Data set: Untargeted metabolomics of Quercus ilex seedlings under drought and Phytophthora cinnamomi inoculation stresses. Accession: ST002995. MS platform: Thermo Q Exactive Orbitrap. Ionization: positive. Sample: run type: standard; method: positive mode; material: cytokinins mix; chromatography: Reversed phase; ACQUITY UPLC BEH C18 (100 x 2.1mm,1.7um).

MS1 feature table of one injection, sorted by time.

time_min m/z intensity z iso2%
8.13 177.9574 2.2e5 - -
8.13 135.0802 1.4e5 - -
8.13 245.9850 1.2e5 - -
8.14 217.1431 1.0e6 - -
8.14 149.0169 4.5e5 - -
8.14 183.0620 1.5e5 - -
8.14 139.0750 1.3e5 - -
8.14 133.0393 1.3e5 - -
8.14 242.8731 1.1e5 - -
8.15 116.9816 5.0e5 - -
8.15 183.1378 1.7e5 - -
8.15 229.9270 1.1e5 - -
8.17 183.0802 3.7e5 - -
8.17 249.1459 1.8e5 - -
8.17 392.2871 1.3e5 - -
8.17 298.9150 1.2e5 - -
8.18 226.9002 1.1e5 - -
8.18 127.0476 1.1e5 - -
8.19 219.0260 1.9e5 - -
8.19 279.9550 1.2e5 - -
8.19 136.0731 1.1e5 - -
8.19 120.9589 1.0e5 - -
8.21 262.1774 9.3e5 - -
8.21 130.9649 6.7e5 - -
8.21 149.0182 4.7e5 - -
8.21 98.9611 3.5e5 - -
8.21 231.0473 3.2e5 - -
8.21 240.1955 3.0e5 - -
8.21 235.1300 2.0e5 - -
8.21 143.0700 1.7e5 - -
8.21 228.9781 1.3e5 - -
8.21 130.9831 1.3e5 - -
8.21 107.0012 1.2e5 - -
8.21 106.0403 1.1e5 - -
8.21 136.0615 1.1e5 - -
8.21 324.8772 1.0e5 - -
8.22 397.1828 4.5e5 - -
8.22 130.0174 2.0e5 - -
8.22 109.0641 1.9e5 - -
8.23 116.9815 5.6e5 - -
8.23 190.9789 1.6e5 - -
8.23 185.0310 1.4e5 - -
8.25 167.1427 2.2e5 - -
8.25 177.1270 2.1e5 - -
8.25 455.2610 1.9e5 - -
8.25 231.0836 1.6e5 - -
8.25 295.1514 1.2e5 - -
8.26 271.1875 2.2e5 - -
8.26 487.2869 1.5e5 - -
8.26 136.1119 1.1e5 - -
8.28 193.1196 7.5e5 - -
8.28 152.9691 1.2e5 - -
8.29 209.1537 4.3e5 - -
8.29 153.1272 3.8e5 - -
8.29 350.9866 3.2e5 - -
8.29 348.9897 2.7e5 - -
8.29 327.0077 2.2e5 - -
8.29 179.1067 2.1e5 - -
8.30 263.0558 1.4e6 - -
8.30 116.9819 6.1e5 - -
8.30 264.0549 2.0e5 - -
8.30 155.0289 1.9e5 - -
8.30 265.0527 1.6e5 - -
8.30 137.0248 1.4e5 - -
8.30 214.9987 1.3e5 - -
8.30 270.9101 1.1e5 - -
8.32 317.1356 6.9e5 - -
8.32 237.1456 6.7e5 - -
8.32 207.1379 2.4e5 - -
8.32 99.0803 1.6e5 - -
8.32 213.1847 1.4e5 - -
8.33 223.0633 4.4e5 - -
8.33 172.1693 2.9e5 - -
8.33 215.1639 2.3e5 - -
8.33 277.1413 1.6e5 - -
8.33 105.9627 1.5e5 - -
8.33 133.1010 1.3e5 - -
8.33 97.0647 1.2e5 - -
8.33 100.9882 1.2e5 - -
8.33 157.1221 1.2e5 - -
8.33 115.1117 1.1e5 - -
8.33 149.0960 1.1e5 - -
8.33 87.9603 1.1e5 - -
8.34 149.0181 5.1e5 - -
8.36 163.0387 1.1e6 - -
8.36 237.1118 4.6e5 - -
8.36 128.0190 1.6e5 - -
8.36 159.0645 1.3e5 - -
8.36 131.9908 1.2e5 - -
8.37 174.1308 6.9e5 - -
8.37 269.1356 1.1e5 - -
8.38 263.1250 3.7e5 - -
8.38 109.0644 2.1e5 - -
8.38 185.9886 2.0e5 - -
8.38 143.0699 1.7e5 - -
8.38 237.0795 1.5e5 - -
8.38 113.0707 1.4e5 - -
8.38 100.9566 1.3e5 - -
8.38 116.9928 1.3e5 - -
8.38 139.0749 1.2e5 - -
8.38 403.1907 1.1e5 - -
8.40 241.1770 8.5e5 - -
8.40 181.1221 2.9e5 - -
8.40 183.1015 1.3e5 - -
8.40 255.1199 1.3e5 - -
8.40 233.1465 1.2e5 - -
8.40 230.9660 1.2e5 - -
8.41 414.2691 1.7e5 - -
8.41 392.2873 1.5e5 - -
8.41 121.0647 1.4e5 - -
8.41 105.9627 1.1e5 - -
8.42 143.0356 3.6e5 - -
8.42 176.9826 2.2e5 - -
8.42 311.1842 2.1e5 - -
8.42 207.0985 1.2e5 - -
8.44 130.0861 1.2e5 - -
8.44 209.0787 1.0e5 - -
8.45 282.2037 6.2e5 - -
8.45 249.1821 6.0e5 - -
8.45 149.0180 5.9e5 - -
8.45 137.1323 4.2e5 - -
8.45 227.2001 4.2e5 - -
8.45 269.1720 4.2e5 - -
8.45 187.1326 3.4e5 - -
8.45 201.1482 3.1e5 - -
8.45 169.1221 2.7e5 - -
8.45 201.1846 2.6e5 - -
8.45 186.0451 2.3e5 - -
8.45 269.2086 1.9e5 - -
8.45 201.0367 1.4e5 - -
8.45 139.0748 1.3e5 - -
8.45 131.0701 1.1e5 - -
8.47 160.0053 1.3e6 - -
8.47 223.1663 4.4e5 - -
8.47 109.0641 1.8e5 - -
8.47 177.0910 1.3e5 - -
8.48 277.0718 2.6e5 - -
8.48 255.1927 2.2e5 - -
8.48 213.0729 1.5e5 - -
8.48 119.0853 1.4e5 - -
8.49 309.2032 1.3e6 1 -
8.49 170.0961 1.0e6 - -
8.49 277.1779 6.9e5 - -
8.49 205.1584 1.9e5 - -
8.49 147.1013 1.5e5 - -
8.49 175.0599 1.4e5 - -
8.51 183.1016 1.4e5 - -
8.51 127.0477 1.4e5 - -
8.52 141.0908 6.8e5 - -
8.52 253.1770 6.4e5 - -
8.52 227.1258 2.4e5 - -
8.52 261.1457 1.5e5 - -
8.52 136.0356 1.2e5 - -
8.53 136.9308 2.3e5 - -
8.53 167.1427 1.7e5 - -
8.53 149.0341 1.4e5 - -
8.55 179.0704 1.8e5 - -
8.55 147.9517 1.6e5 - -
8.55 237.0741 1.5e5 - -
8.55 218.0713 1.4e5 - -
8.55 119.0894 1.4e5 - -
8.56 225.1820 3.9e5 - -
8.56 197.1536 2.5e5 - -
8.56 295.1887 2.3e5 - -
8.56 171.9904 1.9e5 - -
8.56 234.9577 1.5e5 - -
8.56 209.0781 1.3e5 - -
8.57 415.2523 5.1e5 - -
8.57 169.0465 2.0e5 - -
8.57 106.0403 1.5e5 - -
8.57 133.0291 1.4e5 - -
8.57 267.1200 1.3e5 - -
8.57 403.1909 1.3e5 - -
8.57 187.0936 1.2e5 - -
8.59 116.9816 6.3e5 - -
8.59 159.0653 1.7e5 - -
8.59 94.0650 1.6e5 - -
8.59 143.0696 1.5e5 - -
8.59 139.0752 1.3e5 - -
8.59 144.0654 1.2e5 - -
8.60 227.1612 6.7e5 - -
8.60 109.0644 3.8e5 - -
8.60 165.9846 1.7e5 - -
8.60 279.9550 1.4e5 - -
8.61 183.1378 1.5e5 - -
8.61 201.1481 1.1e5 - -
8.61 147.1014 1.1e5 - -
8.63 531.3109 2.0e5 - -
8.63 149.0595 1.9e5 - -
8.64 341.1567 3.9e5 - -
8.64 259.1302 3.3e5 - -
8.64 182.9852 2.2e5 - -
8.64 311.2191 1.5e5 - -
8.64 141.0715 1.5e5 - -
8.64 188.0915 1.4e5 - -
8.64 175.0602 1.4e5 - -
8.64 182.9363 1.1e5 - -
8.65 371.2400 1.0e6 - -
8.65 274.2737 8.4e5 - -
8.65 307.1877 3.6e5 - -
